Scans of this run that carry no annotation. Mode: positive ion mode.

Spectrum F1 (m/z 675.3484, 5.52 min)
data = [(91.055,49),(101.062,55),(167.113,45),(173.082,63),(217.107,100),(243.157,63),(257.156,49),(299.202,56),(335.204,70),(362.837,52),(394.318,53),(407.228,54),(430.196,46),(433.332,56),(455.333,89),(536.117,60),(541.321,51),(637.359,47)]

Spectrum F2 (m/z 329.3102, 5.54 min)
data = [(93.073,20),(105.035,31),(122.101,18),(149.060,100),(155.108,26),(157.098,21),(197.078,25),(228.037,20),(228.193,19),(245.067,17),(268.311,29),(269.263,19),(277.220,32),(295.160,20),(295.198,23),(295.229,27),(310.207,18),(313.071,30)]

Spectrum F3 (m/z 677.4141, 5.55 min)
data = [(117.090,48),(153.122,47),(157.086,51),(176.101,53),(240.147,47),(266.150,47),(316.149,47),(337.104,100),(338.108,98),(365.139,48),(391.210,58),(421.324,55),(424.197,64),(440.320,51),(491.354,51),(584.214,61),(603.298,52),(675.322,56)]

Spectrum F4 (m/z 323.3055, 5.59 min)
data = [(107.085,6),(121.101,5),(139.047,4),(163.110,6),(174.099,3),(183.062,5),(197.016,5),(267.156,3),(269.276,3),(279.191,5),(279.280,11),(280.284,6),(282.238,4),(297.316,7),(308.277,3),(321.138,3),(321.288,3),(323.305,100)]

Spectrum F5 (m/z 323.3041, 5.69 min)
data = [(117.055,20),(140.063,28),(189.133,18),(199.028,28),(208.120,34),(262.965,29),(269.201,22),(277.204,25),(279.266,35),(281.280,19),(287.199,24),(289.180,24),(305.207,28),(305.252,30),(306.298,22),(307.218,26),(319.200,23),(323.306,100)]

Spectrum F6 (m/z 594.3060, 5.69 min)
data = [(107.085,49),(126.100,36),(177.087,39),(230.070,37),(231.112,37),(239.174,38),(243.150,46),(275.117,37),(311.131,100),(312.185,39),(337.114,44),(483.738,48),(525.177,41),(543.432,41),(568.228,39),(573.305,37),(577.386,38),(591.337,40)]

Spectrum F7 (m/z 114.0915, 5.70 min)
data = [(82.956,3),(96.964,31),(114.093,100)]

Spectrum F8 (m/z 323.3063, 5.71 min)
data = [(145.112,27),(195.121,36),(199.078,18),(203.058,22),(217.144,32),(227.956,26),(266.978,30),(273.096,10),(278.215,23),(279.279,22),(280.255,7),(293.295,22),(295.229,28),(302.124,30),(304.194,38),(307.176,31),(321.252,18),(323.307,100)]

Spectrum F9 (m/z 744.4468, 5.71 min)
data = [(140.085,79),(191.143,85),(209.157,78),(258.082,68),(263.162,79),(319.175,67),(335.186,78),(343.126,67),(349.281,74),(414.133,68),(415.214,70),(437.134,81),(487.339,73),(501.200,74),(502.294,80),(612.208,68),(691.400,81),(707.435,100)]

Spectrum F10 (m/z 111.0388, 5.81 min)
data = [(74.974,77),(79.019,100),(96.987,18),(97.025,28),(101.004,29),(108.961,66)]

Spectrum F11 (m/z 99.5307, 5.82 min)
data = [(88.021,100),(97.013,65),(97.027,83)]

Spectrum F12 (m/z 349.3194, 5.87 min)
data = [(96.095,9),(113.070,10),(121.062,10),(166.089,11),(197.162,11),(211.177,7),(233.147,7),(247.200,7),(251.069,12),(251.214,8),(313.271,7),(315.262,7),(322.693,7),(331.382,12),(332.258,9),(332.697,11),(333.303,7),(349.321,100)]

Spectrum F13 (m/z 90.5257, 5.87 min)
data = [(88.025,100)]

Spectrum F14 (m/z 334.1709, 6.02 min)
data = [(135.046,30),(149.059,100),(150.068,18),(151.102,16),(153.130,26),(182.098,15),(185.973,27),(189.155,17),(204.145,33),(207.098,16),(253.215,67),(254.219,54),(265.178,17),(267.172,21),(289.173,18),(291.154,14),(314.268,28),(317.214,15)]

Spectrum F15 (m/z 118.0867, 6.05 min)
data = [(116.965,19),(117.114,12),(118.088,100),(118.114,14)]

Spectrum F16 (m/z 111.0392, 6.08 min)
data = [(87.009,50),(88.024,100),(97.029,48),(99.012,48),(102.036,51),(107.021,48),(111.040,65)]

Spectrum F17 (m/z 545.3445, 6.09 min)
data = [(137.131,49),(150.104,54),(156.830,48),(177.111,46),(185.123,48),(199.123,58),(222.155,52),(231.100,45),(251.101,50),(263.210,52),(285.175,44),(311.210,47),(313.208,44),(319.182,52),(355.157,44),(481.376,45),(543.291,59),(545.344,100)]

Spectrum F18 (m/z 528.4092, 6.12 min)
data = [(89.061,22),(123.082,21),(125.097,26),(133.086,36),(173.122,19),(192.944,19),(217.144,23),(225.149,21),(257.172,18),(265.181,18),(327.212,20),(362.303,21),(371.238,26),(511.379,44),(512.397,45),(513.411,23),(526.357,19),(528.412,100)]

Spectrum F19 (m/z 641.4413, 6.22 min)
data = [(113.070,58),(137.131,61),(171.119,59),(189.109,74),(211.114,86),(229.154,59),(264.835,57),(297.110,65),(305.266,56),(407.200,62),(415.250,55),(435.337,68),(470.288,59),(557.283,58),(605.422,100),(606.424,56),(639.359,91),(639.390,70)]

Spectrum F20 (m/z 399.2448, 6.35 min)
data = [(89.060,22),(101.096,37),(107.072,20),(130.084,20),(142.939,21),(151.080,20),(151.098,38),(163.112,21),(199.077,29),(227.062,22),(288.113,22),(296.289,23),(300.182,27),(307.256,20),(320.290,21),(337.198,23),(379.282,21),(399.250,100)]

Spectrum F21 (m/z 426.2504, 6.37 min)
data = [(81.067,31),(89.055,30),(105.033,32),(149.058,36),(150.034,27),(163.070,24),(177.116,36),(185.020,24),(229.122,28),(229.152,30),(243.162,100),(267.146,26),(289.177,25),(317.256,30),(323.319,26),(365.139,29),(387.167,25),(424.333,25)]

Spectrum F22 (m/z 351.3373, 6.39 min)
data = [(95.088,4),(128.094,13),(149.059,15),(149.093,13),(161.105,14),(177.118,8),(197.170,7),(208.221,11),(254.035,8),(260.299,11),(275.146,12),(307.305,7),(333.299,13),(335.185,4),(349.151,7),(349.177,10),(349.270,9),(351.336,100)]

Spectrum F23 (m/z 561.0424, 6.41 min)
data = [(133.086,100),(146.096,57),(147.084,47),(189.098,48),(199.117,52),(201.182,56),(208.143,59),(250.250,48),(291.185,53),(293.905,48),(326.705,64),(465.399,49),(479.259,64),(482.399,56),(483.375,49),(513.309,52),(525.345,52),(555.376,80)]

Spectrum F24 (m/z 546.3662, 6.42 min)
data = [(124.079,25),(127.147,47),(133.087,100),(134.087,24),(136.053,24),(165.101,28),(181.132,29),(207.215,25),(221.136,46),(317.710,25),(331.230,27),(374.908,25),(451.358,65),(452.362,35),(468.392,80),(469.387,45),(541.020,27),(544.329,25)]

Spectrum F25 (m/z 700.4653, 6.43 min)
data = [(133.085,61),(135.844,22),(139.054,20),(149.106,20),(155.102,20),(177.114,20),(291.235,19),(309.200,20),(321.177,21),(361.728,23),(371.249,22),(381.248,19),(415.765,20),(479.245,20),(495.248,20),(694.331,19),(694.425,26),(700.470,100)]

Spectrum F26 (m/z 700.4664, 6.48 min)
data = [(133.088,76),(155.097,19),(184.080,28),(203.177,20),(227.198,27),(247.211,38),(311.185,19),(367.235,20),(372.223,19),(374.772,23),(540.433,19),(600.464,21),(601.482,24),(605.424,83),(605.584,21),(606.428,37),(691.959,28),(700.471,100)]

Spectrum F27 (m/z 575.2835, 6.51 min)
data = [(111.081,22),(149.032,18),(177.087,19),(205.106,24),(213.155,18),(217.156,20),(221.161,22),(279.170,19),(283.158,25),(297.033,22),(327.137,23),(331.209,20),(339.278,19),(358.270,21),(460.336,18),(495.392,35),(496.411,22),(575.288,100)]

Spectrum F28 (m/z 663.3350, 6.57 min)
data = [(127.109,10),(133.087,17),(175.005,9),(227.129,11),(271.161,10),(297.196,12),(307.154,10),(368.142,10),(385.217,10),(483.370,10),(499.170,10),(501.349,14),(543.386,13),(544.387,12),(583.440,21),(605.370,11),(630.851,10),(663.337,100)]

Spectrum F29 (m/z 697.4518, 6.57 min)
data = [(107.055,26),(111.083,30),(133.085,43),(217.085,25),(257.253,30),(291.208,32),(301.280,29),(304.190,30),(354.276,26),(371.245,26),(384.211,25),(471.327,25),(583.444,27),(600.470,100),(601.470,35),(694.478,52),(694.919,30),(695.398,32)]

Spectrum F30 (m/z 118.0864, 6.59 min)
data = [(117.141,7),(118.087,100),(118.122,10),(118.160,3)]

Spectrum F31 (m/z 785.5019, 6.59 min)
data = [(133.085,30),(134.084,25),(161.116,25),(177.110,25),(189.087,25),(195.012,30),(221.135,26),(229.157,25),(271.151,25),(278.198,33),(483.318,27),(503.300,29),(587.340,36),(602.321,25),(688.514,100),(689.520,34),(768.459,29),(771.526,26)]

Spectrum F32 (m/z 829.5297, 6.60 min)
data = [(133.084,52),(175.116,38),(175.147,35),(257.250,36),(259.174,44),(265.113,36),(361.243,40),(371.230,37),(400.245,38),(433.264,41),(440.135,38),(473.327,46),(548.266,35),(715.509,47),(732.546,100),(733.537,75),(765.453,42),(798.359,45)]

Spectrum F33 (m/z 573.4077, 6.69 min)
data = [(144.110,81),(181.128,67),(195.140,63),(210.112,80),(221.140,71),(236.088,67),(237.217,59),(258.251,60),(274.135,62),(292.162,65),(315.301,70),(334.174,85),(335.753,68),(364.144,67),(379.797,73),(489.337,62),(564.873,75),(571.468,100)]

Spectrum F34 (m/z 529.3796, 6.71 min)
data = [(85.097,54),(97.105,46),(99.117,48),(133.082,51),(141.091,47),(166.089,52),(178.114,71),(191.140,52),(221.137,59),(235.823,59),(293.179,48),(307.252,52),(338.279,45),(362.223,50),(385.182,48),(402.125,68),(436.240,56),(529.372,100)]

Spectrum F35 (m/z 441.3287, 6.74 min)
data = [(91.074,61),(111.075,32),(133.084,95),(140.068,52),(155.100,34),(177.112,50),(243.147,32),(265.171,34),(314.747,32),(329.185,37),(340.207,100),(348.724,64),(351.195,55),(422.370,32),(432.808,59),(433.314,36),(433.818,53),(435.305,33)]

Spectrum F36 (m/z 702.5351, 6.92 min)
data = [(89.063,12),(127.149,9),(133.085,19),(177.109,13),(184.072,10),(185.228,10),(221.142,13),(353.203,10),(372.223,10),(375.259,10),(376.222,11),(453.248,9),(504.889,10),(579.834,10),(619.459,10),(641.415,10),(700.502,11),(702.535,100)]

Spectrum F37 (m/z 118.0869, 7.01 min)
data = [(106.300,17),(118.086,100)]

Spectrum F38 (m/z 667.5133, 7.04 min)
data = [(133.085,26),(139.061,23),(207.135,26),(211.145,27),(222.188,26),(337.105,40),(338.109,24),(339.256,25),(340.245,27),(345.975,25),(351.251,100),(352.257,32),(354.142,31),(381.290,22),(429.174,24),(461.842,29),(567.385,23),(664.522,43)]

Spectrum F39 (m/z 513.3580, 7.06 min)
data = [(135.118,15),(151.109,12),(177.113,12),(204.074,15),(209.125,12),(221.140,13),(237.061,12),(265.167,12),(271.177,12),(339.710,14),(343.130,14),(348.197,14),(384.235,12),(403.334,12),(451.312,12),(453.177,12),(454.358,13),(513.357,100)]

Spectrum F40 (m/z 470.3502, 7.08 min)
data = [(89.080,50),(102.066,50),(124.083,55),(133.085,88),(155.097,51),(177.113,50),(198.050,56),(208.132,44),(220.139,43),(273.181,76),(361.739,52),(362.221,100),(373.225,46),(453.333,50),(462.343,48),(462.825,44),(468.389,44),(470.351,46)]

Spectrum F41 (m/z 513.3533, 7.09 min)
data = [(85.099,17),(124.081,20),(133.084,19),(161.120,18),(175.132,20),(179.105,19),(213.161,17),(263.181,17),(301.174,19),(321.245,19),(397.268,30),(397.344,19),(398.268,31),(453.329,22),(454.273,17),(496.386,19),(511.337,29),(513.358,100)]

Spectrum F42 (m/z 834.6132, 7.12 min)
data = [(89.058,31),(133.092,18),(155.099,24),(183.142,20),(183.207,24),(223.092,19),(267.153,26),(307.148,18),(307.217,19),(343.225,20),(477.332,18),(498.567,19),(515.266,33),(585.444,18),(591.032,19),(596.442,22),(816.526,19),(834.612,100)]

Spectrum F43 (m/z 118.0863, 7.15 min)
data = [(118.086,100)]

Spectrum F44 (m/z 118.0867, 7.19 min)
data = [(88.288,23),(118.087,100)]

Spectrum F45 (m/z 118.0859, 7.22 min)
data = [(86.703,7),(118.087,100)]

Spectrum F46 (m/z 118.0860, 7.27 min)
data = [(118.088,100)]

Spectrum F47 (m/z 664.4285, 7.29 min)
data = [(133.086,42),(157.083,16),(176.988,16),(191.065,15),(197.231,13),(215.127,27),(227.140,13),(285.282,14),(291.205,13),(309.280,17),(323.197,16),(339.098,15),(378.906,16),(567.444,17),(584.472,100),(585.480,18),(614.925,17),(629.431,16)]

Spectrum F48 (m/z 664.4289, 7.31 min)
data = [(102.064,32),(117.095,45),(133.088,28),(246.191,24),(252.883,29),(262.933,23),(263.058,33),(299.200,31),(404.908,26),(405.288,30),(409.147,24),(518.297,26),(567.440,49),(584.470,100),(585.478,62),(586.449,32),(586.482,26),(647.450,28)]

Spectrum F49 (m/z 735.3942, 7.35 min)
data = [(89.063,16),(141.169,15),(175.130,15),(308.291,14),(377.259,15),(378.318,15),(382.187,14),(387.248,14),(397.268,24),(437.969,18),(515.896,14),(615.440,24),(616.465,14),(634.455,15),(637.393,16),(647.880,16),(659.422,19),(735.391,100)]

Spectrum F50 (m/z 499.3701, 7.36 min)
data = [(113.021,54),(120.077,58),(123.115,50),(159.974,50),(177.113,60),(220.136,59),(229.109,56),(243.150,50),(245.140,54),(246.147,60),(258.113,52),(265.157,54),(297.233,100),(309.189,50),(327.197,53),(467.321,50),(490.855,91),(497.372,65)]

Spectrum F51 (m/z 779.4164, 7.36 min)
data = [(107.969,27),(125.097,24),(166.986,25),(225.113,29),(274.085,27),(287.144,28),(315.283,26),(441.333,27),(472.315,25),(475.357,30),(511.368,27),(567.109,24),(662.406,24),(677.483,36),(679.484,40),(683.326,26),(777.471,27),(779.412,100)]

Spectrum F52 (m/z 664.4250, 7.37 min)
data = [(191.104,48),(192.977,62),(195.112,44),(195.140,51),(212.102,47),(288.926,47),(333.230,52),(352.161,55),(353.263,46),(378.330,59),(417.894,43),(425.295,42),(446.270,50),(465.351,43),(471.378,45),(499.365,44),(584.465,100),(664.427,46)]

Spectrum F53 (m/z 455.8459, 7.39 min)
data = [(83.084,47),(133.089,100),(134.091,43),(153.056,44),(155.067,56),(188.107,52),(267.237,58),(305.210,47),(340.210,92),(341.224,50),(348.716,44),(351.197,65),(387.264,44),(419.278,45),(446.828,94),(447.325,77),(447.822,60),(449.295,55)]

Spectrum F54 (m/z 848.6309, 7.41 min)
data = [(105.058,21),(117.088,17),(131.068,14),(133.085,17),(140.066,25),(165.088,14),(177.111,25),(184.884,15),(285.282,14),(310.207,14),(415.294,17),(431.169,15),(487.321,14),(583.982,14),(784.318,16),(807.994,19),(814.096,16),(848.627,100)]

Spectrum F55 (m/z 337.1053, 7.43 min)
data = [(85.101,95),(126.162,41),(133.085,46),(149.095,35),(149.134,11),(151.099,14),(199.171,37),(218.969,5),(257.051,37),(290.212,31),(291.201,14),(299.183,38),(299.975,43),(321.141,5),(335.018,29),(335.181,31),(335.254,41),(337.102,100)]

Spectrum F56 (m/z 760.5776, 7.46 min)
data = [(89.061,9),(133.085,6),(177.112,8),(184.077,10),(186.948,7),(198.235,8),(273.171,8),(277.062,9),(290.005,8),(329.362,7),(331.313,8),(343.229,7),(415.027,7),(729.445,7),(743.542,14),(745.570,9),(757.415,7),(760.576,100)]

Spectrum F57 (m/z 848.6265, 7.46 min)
data = [(105.029,73),(133.085,99),(297.168,59),(300.198,82),(334.232,81),(345.261,66),(354.273,65),(383.214,61),(391.186,59),(445.205,64),(517.299,90),(518.315,61),(567.351,62),(652.452,58),(808.022,100),(816.514,59),(845.554,85),(848.636,70)]

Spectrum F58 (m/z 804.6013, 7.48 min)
data = [(117.094,58),(133.089,54),(163.153,38),(173.154,47),(177.111,40),(285.281,44),(311.181,37),(311.303,50),(334.236,36),(353.282,38),(471.245,36),(503.234,37),(548.402,55),(629.444,42),(734.522,37),(801.654,39),(802.645,38),(804.604,100)]

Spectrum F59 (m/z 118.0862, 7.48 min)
data = [(86.487,13),(94.214,7),(118.086,100)]

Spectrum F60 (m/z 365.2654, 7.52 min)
data = [(80.949,22),(129.050,20),(151.092,31),(153.127,29),(172.031,34),(177.995,28),(179.092,23),(183.140,19),(201.862,20),(261.285,22),(298.905,34),(305.130,17),(305.999,24),(326.145,33),(347.173,29),(363.204,22),(363.253,21),(365.262,100)]

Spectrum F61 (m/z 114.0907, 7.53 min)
data = [(85.066,18),(114.090,100)]

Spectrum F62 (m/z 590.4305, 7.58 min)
data = [(107.967,59),(118.090,78),(125.060,77),(155.109,79),(185.120,84),(205.092,59),(240.881,76),(333.866,64),(378.280,87),(431.393,77),(458.320,71),(459.325,78),(488.313,63),(575.387,66),(576.403,60),(587.471,100),(588.444,69),(590.431,75)]

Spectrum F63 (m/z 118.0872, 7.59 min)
data = [(90.990,11),(118.088,100)]

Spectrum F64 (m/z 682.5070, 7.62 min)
data = [(133.087,37),(148.000,41),(213.225,35),(215.127,89),(215.162,42),(216.135,38),(227.200,58),(260.197,48),(269.152,33),(295.270,38),(296.271,35),(327.975,39),(328.933,34),(402.735,34),(426.296,34),(619.415,37),(623.434,37),(682.504,100)]

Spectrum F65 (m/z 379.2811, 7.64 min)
data = [(83.085,16),(98.067,13),(106.040,16),(159.116,15),(197.058,15),(207.064,19),(251.094,20),(252.084,14),(254.825,16),(296.145,16),(317.253,14),(335.175,22),(356.225,18),(356.939,13),(359.245,16),(361.335,15),(377.266,20),(379.286,100)]

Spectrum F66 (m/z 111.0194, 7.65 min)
data = [(74.976,100),(100.022,76),(101.008,24)]

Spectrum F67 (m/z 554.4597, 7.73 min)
data = [(90.064,69),(103.074,65),(108.091,62),(113.128,68),(117.090,100),(133.080,92),(177.166,62),(283.187,69),(348.708,71),(429.351,77),(465.364,86),(537.437,74),(537.996,66),(539.468,63),(539.985,68),(549.696,91),(550.372,68),(554.455,93)]

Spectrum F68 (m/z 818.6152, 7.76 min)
data = [(89.057,50),(123.040,60),(133.081,92),(221.116,52),(233.171,49),(240.233,48),(247.932,46),(252.141,51),(328.216,47),(337.285,50),(347.081,51),(396.223,47),(466.368,58),(599.349,49),(801.750,59),(810.261,61),(815.540,49),(818.619,100)]

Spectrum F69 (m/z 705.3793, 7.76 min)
data = [(199.095,29),(207.018,25),(229.194,30),(232.077,28),(293.135,31),(301.212,34),(322.211,25),(340.139,29),(405.224,25),(455.333,35),(545.909,37),(585.444,29),(586.446,27),(604.490,26),(650.433,27),(701.135,36),(701.435,28),(705.385,100)]

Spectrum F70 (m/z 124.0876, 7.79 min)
data = [(84.042,16),(124.087,100)]

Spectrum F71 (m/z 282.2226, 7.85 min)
data = [(89.061,24),(133.085,27),(151.031,22),(156.133,20),(175.150,25),(205.898,3),(210.130,31),(211.160,35),(220.124,22),(220.868,17),(229.290,9),(249.151,35),(251.920,28),(265.200,9),(267.098,35),(267.142,35),(282.224,100)]

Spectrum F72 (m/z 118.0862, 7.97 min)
data = [(114.955,15),(118.088,100)]

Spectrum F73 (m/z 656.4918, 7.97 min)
data = [(128.144,35),(137.110,42),(155.178,33),(159.118,44),(221.093,36),(247.835,39),(280.085,31),(327.306,49),(334.778,43),(455.333,29),(505.386,32),(531.400,29),(567.191,29),(620.241,31),(648.919,29),(653.515,31),(654.648,38),(656.495,100)]

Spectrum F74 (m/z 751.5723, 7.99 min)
data = [(115.109,67),(117.092,52),(118.092,37),(173.154,100),(264.269,32),(348.297,33),(367.280,31),(431.236,31),(482.384,43),(489.126,31),(498.398,31),(575.482,33),(594.502,34),(596.477,36),(602.429,35),(706.119,31),(749.503,51),(751.561,84)]

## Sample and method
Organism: Homo sapiens
Acquired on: maXis
Study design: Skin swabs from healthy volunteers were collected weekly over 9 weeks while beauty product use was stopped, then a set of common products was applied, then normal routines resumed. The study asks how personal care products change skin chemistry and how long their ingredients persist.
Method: C18 positive ESI, maXis Q-TOF
Clinical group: healthy
Material: skin swab, Face
Time: week 9
Treatment: personal products resumed
Dataset: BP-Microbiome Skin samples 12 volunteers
